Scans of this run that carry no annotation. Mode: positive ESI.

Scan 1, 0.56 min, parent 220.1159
87.0778 : 7 | 88.0567 : 6 | 90.0535 : 43 | 104.0769 : 6 | 115.9974 : 7 | 132.1069 : 18 | 146.0682 : 6 | 154.9233 : 5 | 158.1152 : 7 | 165.0469 : 7 | 165.0891 : 8 | 170.9817 : 7 | 173.1275 : 14 | 174.1112 : 8 | 177.0620 : 6 | 178.1170 : 7 | 184.0968 : 27 | 190.9613 : 6 | 201.1258 : 7 | 202.1061 : 22 | 213.9653 : 6 | 220.1156 : 100

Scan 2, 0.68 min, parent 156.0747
109.0806 : 8 | 113.9584 : 9 | 123.0172 : 6 | 127.1182 : 7 | 130.0880 : 7 | 141.0486 : 7 | 150.0877 : 8 | 156.0745 : 100

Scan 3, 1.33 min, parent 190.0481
84.0602 : 7 | 91.0480 : 10 | 101.0587 : 5 | 144.0445 : 15 | 145.0462 : 4 | 148.0988 : 4 | 161.1406 : 10 | 162.0494 : 23 | 178.1083 : 7 | 180.0448 : 9 | 185.0702 : 6 | 188.2330 : 6 | 190.0493 : 100

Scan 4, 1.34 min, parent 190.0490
116.0497 : 13 | 120.0771 : 8 | 143.9540 : 5 | 144.0424 : 5 | 149.0756 : 11 | 153.9799 : 9 | 162.0522 : 13 | 163.0531 : 8 | 173.0453 : 7 | 177.0287 : 9 | 190.0459 : 100

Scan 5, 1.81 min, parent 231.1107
84.9531 : 7 | 130.0631 : 11 | 131.0629 : 5 | 141.0630 : 6 | 143.0723 : 10 | 157.0825 : 6 | 158.0939 : 100 | 159.1003 : 7 | 162.0046 : 5 | 168.0763 : 15 | 170.0800 : 11 | 183.9930 : 7 | 185.1154 : 7 | 188.0173 : 9 | 188.0722 : 29 | 190.9611 : 6 | 193.1203 : 7 | 197.1237 : 7 | 214.0880 : 81 | 215.0866 : 20 | 220.9067 : 5 | 231.1111 : 80

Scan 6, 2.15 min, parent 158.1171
83.0529 : 6 | 97.0619 : 44 | 105.0716 : 13 | 114.0604 : 9 | 115.0583 : 10 | 125.0048 : 14 | 130.9650 : 8 | 140.1119 : 10 | 141.0793 : 11 | 158.1183 : 100

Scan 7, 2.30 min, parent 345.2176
86.0939 : 9 | 89.0586 : 8 | 133.0836 : 6 | 133.1007 : 5 | 147.1127 : 5 | 155.0801 : 6 | 159.0876 : 6 | 177.1081 : 6 | 185.1646 : 4 | 187.1042 : 10 | 188.0698 : 6 | 201.1159 : 6 | 202.0858 : 5 | 299.1499 : 4 | 311.1081 : 5 | 314.8228 : 5 | 327.2122 : 7 | 328.0949 : 5 | 333.1859 : 5 | 343.1735 : 8 | 343.1974 : 12 | 345.2180 : 100

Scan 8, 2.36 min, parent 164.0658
80.0423 : 4 | 81.0641 : 4 | 82.0653 : 6 | 83.0714 : 3 | 84.0291 : 6 | 84.9611 : 4 | 123.0607 : 5 | 129.0551 : 7 | 142.0387 : 4 | 143.0699 : 3 | 155.0613 : 100 | 156.0601 : 17 | 164.0640 : 18

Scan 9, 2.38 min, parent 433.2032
84.0438 : 4 | 86.0956 : 8 | 121.0660 : 6 | 132.0788 : 5 | 142.0805 : 5 | 152.1119 : 4 | 168.1463 : 5 | 175.1157 : 5 | 186.0896 : 5 | 189.0610 : 11 | 195.1147 : 6 | 201.8630 : 5 | 203.0674 : 5 | 205.0929 : 5 | 223.1528 : 5 | 228.1103 : 5 | 229.1256 : 5 | 240.0773 : 7 | 254.1229 : 5 | 267.0616 : 10 | 325.1555 : 5 | 433.2055 : 100

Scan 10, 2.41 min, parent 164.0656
85.0860 : 1 | 105.1167 : 2 | 106.0371 : 1 | 116.0487 : 1 | 121.0452 : 2 | 129.0623 : 4 | 136.0302 : 2 | 137.0708 : 2 | 144.0277 : 1 | 155.0609 : 25 | 156.0598 : 3 | 164.0657 : 100

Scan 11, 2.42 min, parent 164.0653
84.0786 : 2 | 112.0725 : 1 | 115.0466 : 2 | 121.0470 : 1 | 122.0557 : 2 | 129.0612 : 1 | 146.0587 : 1 | 155.0596 : 16 | 156.0569 : 4 | 164.0672 : 100

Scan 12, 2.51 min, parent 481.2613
84.0759 : 11 | 97.0252 : 5 | 121.0853 : 5 | 125.0754 : 5 | 129.0997 : 11 | 136.0753 : 7 | 156.1332 : 5 | 170.0596 : 6 | 200.1562 : 6 | 213.0638 : 5 | 243.1263 : 5 | 301.1122 : 7 | 302.1010 : 6 | 304.1144 : 5 | 315.6586 : 5 | 391.8497 : 6 | 400.1029 : 5 | 419.1076 : 6 | 434.1806 : 5 | 455.6712 : 5 | 479.2084 : 5 | 481.2598 : 100

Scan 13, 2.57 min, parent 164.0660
84.0787 : 1 | 122.0353 : 1 | 124.0533 : 1 | 129.0427 : 1 | 130.0527 : 1 | 131.0568 : 1 | 137.0580 : 1 | 138.0671 : 2 | 155.0598 : 1 | 164.0659 : 100

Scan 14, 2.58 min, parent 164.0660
117.0442 : 1 | 123.0430 : 1 | 124.0536 : 1 | 130.0508 : 1 | 138.0682 : 2 | 164.0660 : 100

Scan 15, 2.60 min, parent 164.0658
123.0470 : 1 | 130.0529 : 1 | 131.0576 : 2 | 138.0668 : 2 | 164.0658 : 100

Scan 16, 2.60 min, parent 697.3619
86.0945 : 1 | 89.0571 : 1 | 125.0588 : 1 | 155.0692 : 1 | 173.0791 : 1 | 181.1126 : 1 | 186.1277 : 1 | 261.1329 : 1 | 263.1116 : 1 | 284.1325 : 1 | 317.1270 : 1 | 336.1915 : 1 | 344.1904 : 1 | 383.1729 : 1 | 395.1092 : 1 | 542.7429 : 1 | 550.2137 : 1 | 613.7193 : 1 | 636.2162 : 1 | 676.3837 : 1 | 694.3261 : 1 | 697.3611 : 100

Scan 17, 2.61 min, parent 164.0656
89.0136 : 1 | 102.0383 : 1 | 117.0420 : 2 | 120.0390 : 1 | 122.0436 : 1 | 127.0120 : 1 | 130.0499 : 3 | 137.0723 : 1 | 138.0667 : 4 | 148.0860 : 1 | 152.0623 : 1 | 155.0574 : 4 | 156.0659 : 2 | 157.0667 : 1 | 164.0656 : 100

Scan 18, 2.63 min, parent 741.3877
89.0583 : 1 | 99.0413 : 1 | 116.0712 : 1 | 155.0732 : 1 | 173.0790 : 1 | 182.0815 : 1 | 243.1244 : 1 | 319.0970 : 1 | 401.1970 : 1 | 720.4097 : 1 | 721.4073 : 1 | 722.4158 : 1 | 737.4311 : 1 | 738.2863 : 1 | 738.4444 : 1 | 741.3875 : 100

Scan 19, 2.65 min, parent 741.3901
89.0530 : 4 | 120.0801 : 5 | 133.0816 : 5 | 164.0674 : 5 | 168.0678 : 3 | 173.0862 : 4 | 182.0731 : 6 | 233.1622 : 3 | 305.1151 : 4 | 322.0871 : 3 | 342.1049 : 4 | 385.2594 : 3 | 475.5827 : 3 | 495.2026 : 3 | 516.2379 : 4 | 553.2532 : 3 | 721.3474 : 4 | 723.4454 : 8 | 724.4546 : 3 | 738.3459 : 3 | 739.3685 : 3 | 741.3877 : 100

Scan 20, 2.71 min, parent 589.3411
87.0424 : 31 | 89.0583 : 100 | 111.0434 : 12 | 133.0844 : 86 | 134.0867 : 9 | 155.0689 : 8 | 175.0955 : 8 | 177.1108 : 45 | 195.1221 : 10 | 199.0940 : 12 | 239.1497 : 13 | 243.1224 : 8 | 283.1718 : 8 | 287.1486 : 10 | 327.1984 : 10 | 331.1735 : 10 | 371.2264 : 8 | 375.2004 : 9 | 393.2089 : 8 | 586.3030 : 44 | 586.8057 : 22 | 587.3093 : 11

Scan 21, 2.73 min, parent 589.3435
87.0422 : 21 | 89.0585 : 100 | 90.0593 : 11 | 91.0502 : 9 | 95.0477 : 14 | 99.0412 : 10 | 131.0687 : 9 | 133.0845 : 87 | 155.0668 : 20 | 177.1116 : 36 | 187.0709 : 9 | 202.1163 : 9 | 203.1110 : 9 | 233.0688 : 11 | 239.1495 : 18 | 259.1145 : 9 | 283.1775 : 13 | 312.1309 : 8 | 327.2173 : 9 | 416.2050 : 8 | 586.2972 : 28 | 586.7979 : 21

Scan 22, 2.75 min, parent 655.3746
87.0423 : 24 | 89.0583 : 100 | 90.0626 : 8 | 111.0486 : 8 | 133.0840 : 72 | 175.0956 : 13 | 177.1105 : 33 | 207.0532 : 10 | 221.1411 : 8 | 233.0633 : 11 | 243.1206 : 13 | 251.0763 : 9 | 261.1309 : 10 | 287.1438 : 13 | 393.2055 : 8 | 437.2367 : 13 | 481.2657 : 10 | 525.2864 : 10 | 630.8245 : 9 | 652.3422 : 59 | 652.8425 : 52 | 653.3438 : 28

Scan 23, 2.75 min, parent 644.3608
87.0419 : 31 | 89.0580 : 100 | 133.0845 : 53 | 134.0900 : 20 | 156.0721 : 20 | 173.0784 : 16 | 177.1093 : 27 | 185.0696 : 14 | 190.1550 : 12 | 195.1197 : 31 | 245.1392 : 12 | 251.1466 : 14 | 261.1279 : 19 | 305.1593 : 12 | 332.1868 : 15 | 344.1779 : 16 | 346.1574 : 12 | 393.2159 : 25 | 437.2470 : 16 | 459.2888 : 12 | 525.2946 : 12 | 591.3070 : 18

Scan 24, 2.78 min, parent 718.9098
89.0577 : 81 | 90.0582 : 15 | 111.0432 : 24 | 120.0770 : 19 | 131.0720 : 17 | 133.0852 : 100 | 150.0574 : 26 | 155.0705 : 31 | 177.1131 : 47 | 186.0541 : 16 | 189.0191 : 15 | 207.0489 : 16 | 233.0614 : 15 | 271.0884 : 19 | 305.1551 : 16 | 327.2041 : 27 | 411.2295 : 14 | 420.2243 : 14 | 614.3864 : 15 | 655.8944 : 15 | 680.9209 : 16 | 717.2548 : 16

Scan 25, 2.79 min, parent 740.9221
89.0587 : 100 | 95.0476 : 31 | 120.0763 : 16 | 129.0998 : 21 | 132.0818 : 21 | 133.0862 : 47 | 168.0743 : 15 | 171.0886 : 15 | 173.0762 : 16 | 176.0920 : 29 | 177.1110 : 36 | 195.1227 : 16 | 254.1422 : 21 | 255.2027 : 16 | 261.1270 : 18 | 268.1295 : 16 | 290.1811 : 18 | 318.1954 : 16 | 463.2599 : 23 | 525.2910 : 21 | 568.1576 : 15 | 656.7429 : 14

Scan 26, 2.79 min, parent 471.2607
126.0914 : 10 | 167.0797 : 9 | 178.0808 : 6 | 180.1012 : 18 | 184.0938 : 6 | 197.1074 : 10 | 199.1055 : 6 | 212.1200 : 8 | 213.1188 : 11 | 225.1327 : 7 | 226.1341 : 7 | 258.1223 : 7 | 269.1305 : 7 | 270.1373 : 13 | 271.1358 : 13 | 272.1342 : 10 | 285.1504 : 12 | 286.1567 : 29 | 287.1630 : 6 | 345.1750 : 39 | 346.1775 : 32 | 471.2617 : 100

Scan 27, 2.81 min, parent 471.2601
100.0738 : 17 | 110.0692 : 12 | 110.0994 : 12 | 120.0851 : 14 | 126.0457 : 12 | 126.0857 : 19 | 180.1027 : 15 | 209.1064 : 14 | 225.1306 : 16 | 228.1451 : 17 | 272.1438 : 13 | 273.1429 : 22 | 285.1501 : 21 | 286.1554 : 28 | 287.1656 : 17 | 329.1522 : 18 | 330.1555 : 21 | 345.1710 : 22 | 346.1783 : 24 | 434.1314 : 18 | 469.2214 : 21 | 471.2640 : 100

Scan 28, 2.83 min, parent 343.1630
86.0940 : 7 | 105.0603 : 5 | 121.1024 : 8 | 145.0997 : 5 | 148.0818 : 7 | 154.1269 : 6 | 160.1088 : 8 | 160.1328 : 11 | 168.1007 : 6 | 193.0760 : 7 | 221.0880 : 5 | 241.0581 : 6 | 247.0777 : 6 | 249.0967 : 6 | 268.0998 : 5 | 272.2489 : 6 | 281.1118 : 7 | 291.1640 : 7 | 296.0162 : 8 | 297.1607 : 11 | 325.1512 : 6 | 343.1638 : 100

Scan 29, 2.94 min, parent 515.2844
119.0527 : 6 | 119.0812 : 9 | 158.0922 : 8 | 179.1201 : 7 | 183.0923 : 12 | 192.1057 : 7 | 210.1112 : 8 | 212.1203 : 12 | 258.1193 : 7 | 272.1342 : 7 | 284.1374 : 8 | 286.1593 : 12 | 288.1292 : 7 | 332.1300 : 6 | 332.1591 : 11 | 344.1604 : 17 | 345.1599 : 18 | 360.1559 : 6 | 396.2525 : 7 | 444.2177 : 7 | 512.3223 : 10 | 515.2858 : 100

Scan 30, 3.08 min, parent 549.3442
121.0883 : 5 | 164.0714 : 6 | 195.0939 : 6 | 196.0953 : 16 | 197.1050 : 11 | 209.1152 : 9 | 210.1122 : 7 | 211.1212 : 8 | 223.1245 : 6 | 225.1387 : 30 | 227.1564 : 5 | 240.1631 : 6 | 241.1680 : 10 | 242.1761 : 9 | 271.1412 : 11 | 285.1559 : 10 | 299.1770 : 67 | 300.1822 : 100 | 301.1867 : 27 | 425.2717 : 13 | 426.2725 : 7 | 549.3455 : 86

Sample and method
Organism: Homo sapiens
Acquired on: maXis
Method: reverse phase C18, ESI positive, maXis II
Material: feces
Extract: methanol-water (1:1)
Clinical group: healthy
Dataset: twin study
Tags: fecal, NAFLD, twins
